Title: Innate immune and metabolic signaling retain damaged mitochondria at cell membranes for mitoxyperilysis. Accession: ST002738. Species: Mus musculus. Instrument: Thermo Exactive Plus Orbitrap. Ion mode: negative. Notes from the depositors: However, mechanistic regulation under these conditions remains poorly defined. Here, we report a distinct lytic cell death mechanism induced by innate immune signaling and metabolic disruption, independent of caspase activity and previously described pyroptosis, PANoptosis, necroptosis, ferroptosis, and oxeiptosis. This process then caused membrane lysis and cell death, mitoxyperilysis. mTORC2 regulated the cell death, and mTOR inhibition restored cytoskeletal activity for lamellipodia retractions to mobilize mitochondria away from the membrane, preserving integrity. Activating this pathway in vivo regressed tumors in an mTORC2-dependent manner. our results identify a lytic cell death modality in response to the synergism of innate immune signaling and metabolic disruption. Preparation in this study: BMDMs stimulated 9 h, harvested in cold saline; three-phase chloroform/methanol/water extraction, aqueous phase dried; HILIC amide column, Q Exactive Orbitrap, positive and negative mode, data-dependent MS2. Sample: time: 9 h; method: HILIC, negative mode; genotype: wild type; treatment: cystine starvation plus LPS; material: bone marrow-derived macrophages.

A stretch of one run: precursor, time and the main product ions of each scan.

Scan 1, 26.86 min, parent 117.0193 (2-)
strong (>30%): 73.029
medium (5-30%): 117.019 99.009

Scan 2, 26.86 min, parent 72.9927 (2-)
strong (>30%): 72.993
weak (<5%): 87.867 84.448 60.744 59.006

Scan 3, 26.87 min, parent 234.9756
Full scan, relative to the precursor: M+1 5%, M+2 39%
strong (>30%): 59.013
medium (5-30%): 175.962 131.973
weak (<5%): 87.983

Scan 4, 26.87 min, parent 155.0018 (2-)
strong (>30%): 172.958 96.970 72.993 59.013
medium (5-30%): 170.933 169.267 166.929 119.993 118.473 112.322 111.056 86.709 80.756 74.444

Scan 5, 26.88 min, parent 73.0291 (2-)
strong (>30%): 73.029
weak (<5%): 89.097 76.642 69.572 68.743 68.195 63.952 58.962 58.485 54.176 53.014

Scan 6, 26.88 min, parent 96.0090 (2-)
strong (>30%): 96.009 77.969 68.014 52.019
medium (5-30%): 109.790 107.375 78.959 63.554 50.003
weak (<5%): 71.096 67.307 61.198

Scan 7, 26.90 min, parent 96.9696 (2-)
strong (>30%): 78.959
medium (5-30%): 96.970

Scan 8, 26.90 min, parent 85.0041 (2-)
strong (>30%): 85.004
medium (5-30%): 57.993
weak (<5%): 97.210 93.275 93.004 92.668 80.989 80.010 72.341 60.325 55.646

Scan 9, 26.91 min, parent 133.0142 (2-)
strong (>30%): 133.014 115.004 71.013
medium (5-30%): 89.024 72.993
weak (<5%): 76.970 75.008 59.013

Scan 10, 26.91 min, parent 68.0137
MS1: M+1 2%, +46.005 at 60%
strong (>30%): 68.014 50.003
weak (<5%): 65.998

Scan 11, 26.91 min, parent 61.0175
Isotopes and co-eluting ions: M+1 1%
strong (>30%): 61.018
medium (5-30%): 60.988
weak (<5%): 60.993

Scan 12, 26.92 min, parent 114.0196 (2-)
strong (>30%): 96.009
medium (5-30%): 114.020 72.993 52.019
weak (<5%): 130.473 127.445 95.427 83.755 76.198 67.668 67.233 61.349 60.622 52.670

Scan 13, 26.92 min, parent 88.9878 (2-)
strong (>30%): 60.992 59.013
medium (5-30%): 88.988
weak (<5%): 97.183 94.893 83.756 70.871 62.375 62.010

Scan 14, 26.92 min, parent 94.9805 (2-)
strong (>30%): 94.981 76.970
weak (<5%): 68.014

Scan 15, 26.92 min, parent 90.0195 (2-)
strong (>30%): 90.019
medium (5-30%): 109.346 87.747 82.331 80.398 77.117 75.674 69.547 69.517 62.517 62.348 60.882 56.602 53.975

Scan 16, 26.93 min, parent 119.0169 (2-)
strong (>30%): 119.017 76.970
medium (5-30%): 94.980
weak (<5%): 137.027 122.402 101.006 99.555 90.068 78.959 75.008 73.029 67.718 60.975 59.013

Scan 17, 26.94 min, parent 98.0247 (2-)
strong (>30%): 98.025
weak (<5%): 93.697 71.013 70.029

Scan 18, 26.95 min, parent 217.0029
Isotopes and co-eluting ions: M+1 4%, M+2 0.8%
strong (>30%): 174.993 59.013
medium (5-30%): 217.003
weak (<5%): 132.982 96.969

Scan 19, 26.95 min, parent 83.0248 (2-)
strong (>30%): 83.025
medium (5-30%): 65.014
weak (<5%): 80.011 79.848 77.358 74.165 67.567 66.131 58.639 56.730 53.299 51.271

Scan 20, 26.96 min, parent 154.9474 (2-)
strong (>30%): 154.947
medium (5-30%): 172.958
weak (<5%): 135.849 132.758 128.035 116.579 96.970 87.975 84.045 76.970 72.993 68.578 59.013 58.029

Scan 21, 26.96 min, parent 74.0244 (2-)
strong (>30%): 74.024 57.993
medium (5-30%): 58.005
weak (<5%): 84.363 78.899 63.506 63.201 54.386 53.841

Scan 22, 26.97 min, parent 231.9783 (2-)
strong (>30%): 59.013
medium (5-30%): 187.989
weak (<5%): 229.962 206.928 203.156 167.900 158.052 143.265 104.166 96.964 86.327 51.826

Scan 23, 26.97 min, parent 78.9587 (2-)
strong (>30%): 78.959

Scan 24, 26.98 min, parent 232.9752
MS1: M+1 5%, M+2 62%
strong (>30%): 59.013
medium (5-30%): 188.986
weak (<5%): 214.914 144.996

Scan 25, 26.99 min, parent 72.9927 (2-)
strong (>30%): 72.993
weak (<5%): 87.252 84.807 74.621 67.233 65.833 61.860 60.139 52.256 51.377 51.031

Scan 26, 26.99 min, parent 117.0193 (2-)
strong (>30%): 73.029
medium (5-30%): 117.019 99.009

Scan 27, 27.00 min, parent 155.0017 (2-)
strong (>30%): 172.958
medium (5-30%): 96.970 94.975 94.089 90.296 88.831 83.215 74.118 72.993 61.921 59.013 54.288 52.987

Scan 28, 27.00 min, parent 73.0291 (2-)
strong (>30%): 73.029
weak (<5%): 70.465 67.239 66.647 61.877 57.362

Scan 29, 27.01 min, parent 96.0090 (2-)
strong (>30%): 96.009 77.969 68.014 52.019
medium (5-30%): 85.131 83.928 78.959
weak (<5%): 104.487 102.839 90.072 88.905 74.220 72.474 64.889

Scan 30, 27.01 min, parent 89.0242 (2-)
strong (>30%): 89.024 60.993 59.013
weak (<5%): 91.735 84.848 84.535 83.994 67.127 65.341 57.037 56.886

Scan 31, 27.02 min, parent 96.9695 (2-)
strong (>30%): 78.959
medium (5-30%): 96.970

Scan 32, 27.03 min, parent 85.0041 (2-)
strong (>30%): 85.004
medium (5-30%): 57.993
weak (<5%): 96.003 79.686 74.370 68.001 65.520 65.437 59.141 59.050 56.430

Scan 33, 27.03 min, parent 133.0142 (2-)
strong (>30%): 133.014 115.004 71.013
medium (5-30%): 89.024 72.993
weak (<5%): 76.970 75.008 59.013

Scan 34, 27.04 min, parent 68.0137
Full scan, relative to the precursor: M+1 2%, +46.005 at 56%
strong (>30%): 68.014 50.003
weak (<5%): 65.998

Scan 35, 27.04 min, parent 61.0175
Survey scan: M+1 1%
strong (>30%): 61.018
medium (5-30%): 60.988
weak (<5%): 60.993

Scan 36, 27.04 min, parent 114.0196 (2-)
strong (>30%): 96.009
medium (5-30%): 114.020 72.993 52.019
weak (<5%): 129.874 106.949 98.523 85.097 78.590 72.009 57.030 50.502

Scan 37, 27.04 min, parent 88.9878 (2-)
strong (>30%): 60.993 59.013
medium (5-30%): 88.988
weak (<5%): 69.249 68.605 66.156 58.687 52.816 51.631 50.240

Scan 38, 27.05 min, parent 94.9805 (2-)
strong (>30%): 94.981 76.970
weak (<5%): 68.014

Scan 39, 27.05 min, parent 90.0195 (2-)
strong (>30%): 90.019
medium (5-30%): 106.484 96.804 83.837 80.813 80.450 73.810 71.701 66.870 66.353 66.033 54.154 51.342

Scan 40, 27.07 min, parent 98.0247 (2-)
strong (>30%): 98.025
weak (<5%): 94.377 78.301 74.188 71.013 65.553 61.316

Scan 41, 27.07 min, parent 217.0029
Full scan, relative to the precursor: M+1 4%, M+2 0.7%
strong (>30%): 174.993 59.013
medium (5-30%): 217.003
weak (<5%): 132.982 96.970

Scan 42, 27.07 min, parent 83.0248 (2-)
strong (>30%): 83.025
medium (5-30%): 65.014
weak (<5%): 88.886 85.051 76.216 71.360 68.001 67.014 65.998 63.858 61.884 61.700 52.204 51.392

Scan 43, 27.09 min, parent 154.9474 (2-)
strong (>30%): 154.947
medium (5-30%): 172.958
weak (<5%): 128.624 122.864 115.037 96.970 94.500 90.997 88.873 84.045 68.082 66.591 59.107 59.013

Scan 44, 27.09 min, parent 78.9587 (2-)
strong (>30%): 78.959

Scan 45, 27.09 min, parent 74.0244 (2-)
strong (>30%): 74.024 57.993
medium (5-30%): 58.005
weak (<5%): 94.724 91.854 88.576 84.297 69.454 68.810 68.183 66.934 63.552 59.761 50.177

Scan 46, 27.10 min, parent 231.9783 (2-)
strong (>30%): 59.013
medium (5-30%): 187.989
weak (<5%): 234.603 143.999 139.734 137.543 83.340 74.918 68.796 65.962 64.818 60.060

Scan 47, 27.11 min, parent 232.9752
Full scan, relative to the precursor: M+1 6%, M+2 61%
strong (>30%): 59.013
medium (5-30%): 188.986
weak (<5%): 214.914 144.996

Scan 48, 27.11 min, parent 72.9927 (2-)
strong (>30%): 72.993
weak (<5%): 80.467 75.426 75.123 71.123 69.550 68.811 67.303 65.989 63.982 62.006 50.106

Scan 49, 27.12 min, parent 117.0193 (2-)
strong (>30%): 73.029
medium (5-30%): 117.019 99.009

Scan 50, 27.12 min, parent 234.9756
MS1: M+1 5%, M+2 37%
strong (>30%): 59.013
medium (5-30%): 175.963 131.973
weak (<5%): 216.912

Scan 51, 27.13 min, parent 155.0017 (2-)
strong (>30%): 172.958 59.013
medium (5-30%): 170.253 135.706 128.035 116.740 116.617 96.969 84.045 75.290 72.993 71.999 65.820 64.248

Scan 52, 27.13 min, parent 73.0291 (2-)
strong (>30%): 73.029
weak (<5%): 85.652 83.747 81.912 81.133 76.890 76.336 75.285 74.981 66.664 58.474 57.538 51.685 50.400

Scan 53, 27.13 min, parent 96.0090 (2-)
strong (>30%): 96.009 77.969 68.014 52.019
medium (5-30%): 112.940 91.446 90.043 78.959 71.775 61.694 58.229 56.866 50.003
weak (<5%): 61.404

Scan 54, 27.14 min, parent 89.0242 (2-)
strong (>30%): 89.024 60.993 59.013
weak (<5%): 102.299 101.840 87.027 83.584 77.091 67.212 64.655 61.517 57.361

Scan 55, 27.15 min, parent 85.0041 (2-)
strong (>30%): 85.004
medium (5-30%): 57.993
weak (<5%): 101.470 96.579 92.830 65.261 63.553 54.059 53.896 52.927 52.159 50.858

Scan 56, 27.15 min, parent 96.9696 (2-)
strong (>30%): 78.959
medium (5-30%): 96.970

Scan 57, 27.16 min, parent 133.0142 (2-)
strong (>30%): 133.014 115.004 71.013
medium (5-30%): 89.024 72.993
weak (<5%): 59.013

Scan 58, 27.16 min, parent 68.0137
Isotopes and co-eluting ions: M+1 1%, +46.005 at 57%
strong (>30%): 68.014 50.003
weak (<5%): 65.998

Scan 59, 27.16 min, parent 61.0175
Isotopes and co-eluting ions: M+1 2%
strong (>30%): 61.018
medium (5-30%): 60.988
weak (<5%): 60.993

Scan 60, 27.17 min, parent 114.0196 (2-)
strong (>30%): 96.009
medium (5-30%): 114.020 72.993 52.019
weak (<5%): 128.860 120.264 111.721 85.548 85.521 80.727 72.009 70.401 63.537

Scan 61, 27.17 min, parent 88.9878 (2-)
strong (>30%): 60.993 59.013
medium (5-30%): 88.988
weak (<5%): 104.129 100.677 97.517 95.288 76.269 73.639 72.664 68.700 68.595 55.435 55.191

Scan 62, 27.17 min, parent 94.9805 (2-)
strong (>30%): 94.981 76.970
weak (<5%): 68.014

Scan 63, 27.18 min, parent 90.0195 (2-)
strong (>30%): 90.020
medium (5-30%): 105.176 99.841 99.551 98.590 82.787 74.917 52.412 52.395

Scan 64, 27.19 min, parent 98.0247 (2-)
strong (>30%): 98.025
weak (<5%): 105.430 101.490 95.159 75.155 71.013 70.029 62.764

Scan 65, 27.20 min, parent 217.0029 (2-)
strong (>30%): 174.993 59.013
medium (5-30%): 217.003
weak (<5%): 132.982 96.969 78.959

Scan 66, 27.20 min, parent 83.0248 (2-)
strong (>30%): 83.025
medium (5-30%): 68.001 65.014
weak (<5%): 94.425 80.468 72.960 69.210 68.109 66.959 62.505 58.807 57.893 56.366 54.938

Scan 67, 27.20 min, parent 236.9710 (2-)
strong (>30%): 59.013
medium (5-30%): 194.982 177.958 133.968
weak (<5%): 132.960 78.959

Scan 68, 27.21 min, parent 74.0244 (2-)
strong (>30%): 74.024 57.993
medium (5-30%): 58.005
weak (<5%): 94.164 88.135 77.548 65.268

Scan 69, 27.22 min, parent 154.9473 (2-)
strong (>30%): 154.947
medium (5-30%): 172.958
weak (<5%): 168.105 126.398 111.056 96.970 88.230 84.045 80.639 78.959 78.515 72.993 60.205 59.013

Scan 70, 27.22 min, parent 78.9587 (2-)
strong (>30%): 78.959

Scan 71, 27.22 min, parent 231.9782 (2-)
strong (>30%): 59.013
medium (5-30%): 187.989
weak (<5%): 252.524 172.705 171.490 124.280 105.025 97.951 90.094 89.280 82.968 71.719 71.118 60.596

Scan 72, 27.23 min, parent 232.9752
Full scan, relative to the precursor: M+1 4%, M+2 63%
strong (>30%): 59.013
medium (5-30%): 188.986
weak (<5%): 214.914 144.996

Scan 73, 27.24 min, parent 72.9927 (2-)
strong (>30%): 72.993
weak (<5%): 86.422 85.225 83.983 82.550 76.163 67.847 63.679 56.369

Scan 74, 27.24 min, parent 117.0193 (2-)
strong (>30%): 73.029
medium (5-30%): 117.019 99.009

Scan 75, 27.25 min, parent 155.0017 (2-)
strong (>30%): 172.958
medium (5-30%): 166.257 158.809 142.497 113.747 99.306 96.970 84.045 74.024 72.993 70.889 63.868 59.952 59.013

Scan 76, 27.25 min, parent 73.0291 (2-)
strong (>30%): 73.029
weak (<5%): 85.223 76.058 75.814 65.622 60.411 57.031 56.531 55.263 50.439

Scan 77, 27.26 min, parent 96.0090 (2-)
strong (>30%): 96.009 77.969 68.014 52.019
medium (5-30%): 78.959 76.807 69.836 69.009 67.520 64.737 60.582 54.958 54.366

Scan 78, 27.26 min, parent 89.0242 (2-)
strong (>30%): 89.024 60.993 59.013
medium (5-30%): 71.924
weak (<5%): 108.734 100.128 85.029 76.519 75.248 73.859 65.564 64.082 56.876 56.500

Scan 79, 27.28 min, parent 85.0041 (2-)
strong (>30%): 85.004
medium (5-30%): 57.993
weak (<5%): 102.031 87.756 86.903 75.655 75.208 61.868 59.388

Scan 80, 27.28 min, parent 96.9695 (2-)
strong (>30%): 78.959
medium (5-30%): 96.970

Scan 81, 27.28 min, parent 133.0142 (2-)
strong (>30%): 133.014 115.004 71.013
medium (5-30%): 89.024 72.993
weak (<5%): 75.008 59.013

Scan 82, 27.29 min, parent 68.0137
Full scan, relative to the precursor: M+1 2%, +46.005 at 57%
strong (>30%): 68.014 50.003
weak (<5%): 65.998

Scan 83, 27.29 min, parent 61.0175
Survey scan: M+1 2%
strong (>30%): 61.018
medium (5-30%): 60.988
weak (<5%): 60.993

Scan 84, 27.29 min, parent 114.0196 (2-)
strong (>30%): 96.009
medium (5-30%): 114.020 72.993 52.019
weak (<5%): 118.338 110.213 98.290 91.450 83.862 75.559 72.009 69.817 68.014 67.304

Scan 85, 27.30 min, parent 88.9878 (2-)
strong (>30%): 88.988 60.993 59.013
medium (5-30%): 97.717
weak (<5%): 108.393 85.736 83.435 70.915 59.563 55.541 54.528 54.359 51.591

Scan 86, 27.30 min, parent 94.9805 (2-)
strong (>30%): 94.981 76.970
weak (<5%): 68.014

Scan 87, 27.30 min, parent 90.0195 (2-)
strong (>30%): 90.020
medium (5-30%): 75.184 73.837 69.479 63.829 62.214 58.467 53.472 51.723 50.899

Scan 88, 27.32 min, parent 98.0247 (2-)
strong (>30%): 98.025
weak (<5%): 109.149

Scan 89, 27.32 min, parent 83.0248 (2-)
strong (>30%): 83.025
medium (5-30%): 65.014
weak (<5%): 102.373 98.107 89.085 85.505 85.406 68.001 67.490 64.385 61.397 59.226 53.463

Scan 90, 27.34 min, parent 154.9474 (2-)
strong (>30%): 154.947
medium (5-30%): 172.958
weak (<5%): 166.336 146.079 139.358 138.280 111.020 97.866 84.045 80.653 75.225 73.658 72.993 59.013

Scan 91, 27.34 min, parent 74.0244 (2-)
strong (>30%): 74.024 57.993
medium (5-30%): 58.005
weak (<5%): 92.614 84.573 78.397 69.042 66.796 58.015 57.895 57.402 53.216 51.519 50.569
